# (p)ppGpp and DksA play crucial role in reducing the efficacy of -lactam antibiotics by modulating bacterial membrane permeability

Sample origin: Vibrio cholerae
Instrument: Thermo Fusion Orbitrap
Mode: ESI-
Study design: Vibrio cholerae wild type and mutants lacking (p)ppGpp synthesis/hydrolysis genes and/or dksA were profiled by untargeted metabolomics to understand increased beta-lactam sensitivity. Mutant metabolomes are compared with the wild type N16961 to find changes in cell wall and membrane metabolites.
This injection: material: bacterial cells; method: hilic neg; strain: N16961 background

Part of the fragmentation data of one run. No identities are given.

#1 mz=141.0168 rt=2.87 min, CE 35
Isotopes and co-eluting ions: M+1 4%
(59.0135 100)

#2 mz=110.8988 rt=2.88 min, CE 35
(55.7751 86), (56.1116 91), (56.5381 89), (76.4543 100), (79.0729 90), (105.5561 86), (106.3997 84)

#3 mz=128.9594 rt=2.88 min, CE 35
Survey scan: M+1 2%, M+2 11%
(50.1611 80), (53.4414 91), (53.5037 87), (56.1807 84), (59.2616 98), (84.3721 97), (85.6998 91), (90.6435 86), (93.6472 93), (111.5972 78), (116.2004 100)

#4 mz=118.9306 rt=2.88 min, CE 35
(59.0135 100)

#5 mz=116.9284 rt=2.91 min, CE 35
(59.0134 21), (73.0292 6), (99.9255 100), (116.9282 63)

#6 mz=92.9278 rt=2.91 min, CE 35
(51.0563 51), (59.0133 42), (65.0140 100), (78.9007 55)

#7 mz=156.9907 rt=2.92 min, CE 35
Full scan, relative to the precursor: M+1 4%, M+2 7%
(59.0135 100)

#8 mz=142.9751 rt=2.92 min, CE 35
(59.0135 100)

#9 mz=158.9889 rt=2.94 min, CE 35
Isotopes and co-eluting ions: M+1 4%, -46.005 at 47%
(59.0135 100), (61.0176 6)

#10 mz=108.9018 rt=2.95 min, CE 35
(55.2157 91), (55.2876 79), (56.1336 84), (75.0141 88), (80.6835 83), (87.8407 89), (95.5611 86), (96.5767 75), (98.1707 100), (100.0918 75)

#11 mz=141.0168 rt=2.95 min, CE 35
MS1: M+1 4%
(59.0135 100)

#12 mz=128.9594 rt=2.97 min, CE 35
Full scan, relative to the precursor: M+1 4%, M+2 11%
(51.3699 81), (52.2888 81), (53.0047 68), (58.1730 91), (81.6033 86), (83.7457 100), (85.2406 81), (121.5969 92)

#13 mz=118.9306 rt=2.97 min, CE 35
(59.0135 100)

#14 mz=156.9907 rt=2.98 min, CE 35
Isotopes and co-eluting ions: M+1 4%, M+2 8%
(59.0135 100)

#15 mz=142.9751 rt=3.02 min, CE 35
(59.0135 100)

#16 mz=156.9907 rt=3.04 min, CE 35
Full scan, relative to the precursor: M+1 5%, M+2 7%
(59.0135 100)

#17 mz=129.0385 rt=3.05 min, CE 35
(79.0039 47), (103.0843 44), (106.9353 56), (129.0383 100)

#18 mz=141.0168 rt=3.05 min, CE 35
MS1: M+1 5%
(59.0135 100)

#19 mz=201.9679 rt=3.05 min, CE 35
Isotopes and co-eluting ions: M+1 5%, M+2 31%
(53.7481 8), (55.7350 9), (98.5341 8), (104.5609 9), (128.0349 100), (148.7696 9), (162.4339 8), (173.5549 18), (182.7030 9)

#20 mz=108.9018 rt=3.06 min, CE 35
(54.8788 93), (56.6177 77), (65.3497 81), (76.7152 81), (108.9015 100)

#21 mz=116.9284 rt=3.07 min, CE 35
(59.0134 22), (63.9604 6), (99.9255 100), (116.9282 73)

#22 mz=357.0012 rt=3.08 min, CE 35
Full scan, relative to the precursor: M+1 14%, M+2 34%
(59.0134 16), (61.9879 24), (108.9015 42), (110.8986 12), (135.9200 10), (151.0257 100), (155.9232 8), (275.3262 8), (280.1492 8), (283.0688 47), (327.2333 10)

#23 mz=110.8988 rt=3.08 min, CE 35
(67.0298 100), (73.9280 15)

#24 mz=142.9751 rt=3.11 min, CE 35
(59.0135 100)

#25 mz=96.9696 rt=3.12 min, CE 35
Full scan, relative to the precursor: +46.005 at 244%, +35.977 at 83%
(60.9928 100), (63.3798 14), (66.3301 12), (66.7033 14), (68.3185 18)

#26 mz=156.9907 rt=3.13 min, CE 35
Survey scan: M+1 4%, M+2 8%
(59.0135 100)

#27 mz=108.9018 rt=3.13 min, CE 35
(53.2356 83), (54.1406 81), (58.3978 89), (64.1530 84), (68.7080 100), (90.0442 87), (101.7772 80)

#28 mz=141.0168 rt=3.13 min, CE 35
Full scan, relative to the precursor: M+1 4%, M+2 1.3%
(59.0135 100)

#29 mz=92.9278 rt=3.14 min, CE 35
(59.0135 96), (64.8525 71), (65.0140 100), (71.2580 65)

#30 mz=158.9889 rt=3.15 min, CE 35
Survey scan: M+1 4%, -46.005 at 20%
(59.0135 100), (61.0176 5)

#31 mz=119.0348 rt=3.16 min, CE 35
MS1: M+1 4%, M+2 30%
(59.0135 100)

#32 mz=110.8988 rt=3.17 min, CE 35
(67.0298 100), (73.0979 17)

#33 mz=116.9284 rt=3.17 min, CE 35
(59.0136 31), (66.0309 5), (99.9254 100), (116.9281 64)

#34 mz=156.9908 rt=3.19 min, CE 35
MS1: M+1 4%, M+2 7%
(59.0135 100)

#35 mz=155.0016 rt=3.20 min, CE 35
(59.0135 100)

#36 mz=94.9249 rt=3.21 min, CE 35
(51.3020 74), (63.2334 74), (76.4055 69), (76.9695 100), (83.8806 68)

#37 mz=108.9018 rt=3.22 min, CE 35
(88.9931 100), (94.8471 94), (99.8200 93), (105.5591 91)

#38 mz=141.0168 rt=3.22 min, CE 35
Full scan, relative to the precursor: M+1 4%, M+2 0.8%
(59.0135 100)

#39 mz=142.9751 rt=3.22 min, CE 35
(59.0135 100)

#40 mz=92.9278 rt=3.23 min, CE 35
(59.0134 76), (65.0139 100), (68.9658 85), (82.0679 57)

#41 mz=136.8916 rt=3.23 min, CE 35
(51.0749 15), (61.9880 33), (79.9388 16), (93.0341 25), (93.0452 16), (99.9255 37), (136.8915 100)

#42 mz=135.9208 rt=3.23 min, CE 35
(60.9880 13), (61.9880 100), (63.9066 11), (65.0141 14), (92.0249 19), (100.0332 11)

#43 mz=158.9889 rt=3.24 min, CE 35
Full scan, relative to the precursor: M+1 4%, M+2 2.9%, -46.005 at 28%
(59.0135 100), (60.0167 4)

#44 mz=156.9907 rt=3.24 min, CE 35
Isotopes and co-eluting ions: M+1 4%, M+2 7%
(59.0135 100)

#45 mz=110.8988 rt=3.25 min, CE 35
(50.5859 26), (54.4502 28), (66.2665 29), (67.0297 100), (72.4028 26), (90.4847 24), (93.3080 29)

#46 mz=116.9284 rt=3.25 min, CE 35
(59.0134 22), (80.8704 8), (99.9254 100), (116.9281 56)

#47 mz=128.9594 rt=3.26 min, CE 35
(55.6634 88), (60.5240 92), (61.7365 95), (65.5886 85), (69.1880 87), (102.6185 86), (123.5731 100)

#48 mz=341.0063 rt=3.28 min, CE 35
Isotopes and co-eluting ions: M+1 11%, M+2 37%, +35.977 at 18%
(135.0309 100), (267.0732 78)

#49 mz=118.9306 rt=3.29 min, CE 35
(59.0135 100)

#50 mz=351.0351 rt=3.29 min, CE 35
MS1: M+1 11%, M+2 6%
(135.0308 100), (267.0732 88)

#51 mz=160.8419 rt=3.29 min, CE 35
(52.0251 21), (58.1764 22), (58.3111 22), (59.0133 33), (66.2990 26), (78.4687 24), (88.5007 21), (132.2453 23), (132.6296 25), (134.2379 25), (160.8413 100)

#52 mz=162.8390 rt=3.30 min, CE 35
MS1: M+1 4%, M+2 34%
(54.3463 17), (61.9880 39), (82.7767 19), (89.3263 18), (89.8967 18), (104.7614 15), (125.6614 17), (162.8387 100)

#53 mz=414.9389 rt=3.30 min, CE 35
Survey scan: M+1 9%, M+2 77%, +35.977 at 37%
(59.0136 4), (66.0499 5), (108.9014 17), (135.0309 65), (135.9043 4), (267.0732 100), (268.0768 6), (341.0046 11), (394.9124 4)

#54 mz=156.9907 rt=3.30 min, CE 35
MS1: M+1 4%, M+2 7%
(59.0135 100)

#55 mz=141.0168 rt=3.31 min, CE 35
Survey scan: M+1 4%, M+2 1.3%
(59.0135 100)

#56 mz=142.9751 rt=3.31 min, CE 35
(59.0135 100)

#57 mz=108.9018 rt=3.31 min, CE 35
(55.3694 86), (59.1878 100), (63.2352 88), (63.5759 81), (66.0271 89), (79.1571 85), (79.9404 92), (81.1698 81), (88.5767 78), (96.9917 87)

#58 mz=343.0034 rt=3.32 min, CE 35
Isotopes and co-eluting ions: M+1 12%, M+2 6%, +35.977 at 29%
(135.0308 100), (267.0732 78), (283.2639 11)

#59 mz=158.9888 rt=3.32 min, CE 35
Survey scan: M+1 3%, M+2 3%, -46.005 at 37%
(59.0135 100), (61.0176 6), (116.9280 4)

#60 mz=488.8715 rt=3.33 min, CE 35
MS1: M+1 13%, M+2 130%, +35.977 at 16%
(59.0757 6), (108.9015 13), (135.0307 37), (149.9977 9), (150.0041 6), (150.0102 8), (193.0581 7), (205.1904 8), (267.0732 100), (340.8336 6), (341.0052 17)

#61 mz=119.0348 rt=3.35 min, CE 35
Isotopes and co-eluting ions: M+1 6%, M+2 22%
(59.0136 100)

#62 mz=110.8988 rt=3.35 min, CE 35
(61.6803 83), (62.6422 91), (69.4774 95), (72.6976 99), (93.1360 81), (104.2607 100)

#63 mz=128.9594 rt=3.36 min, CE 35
(50.4776 83), (53.4836 84), (62.3196 79), (66.7894 100), (67.3430 93), (67.9079 93), (71.9834 82), (84.3758 79), (92.0059 86), (111.5460 91), (121.2949 87)
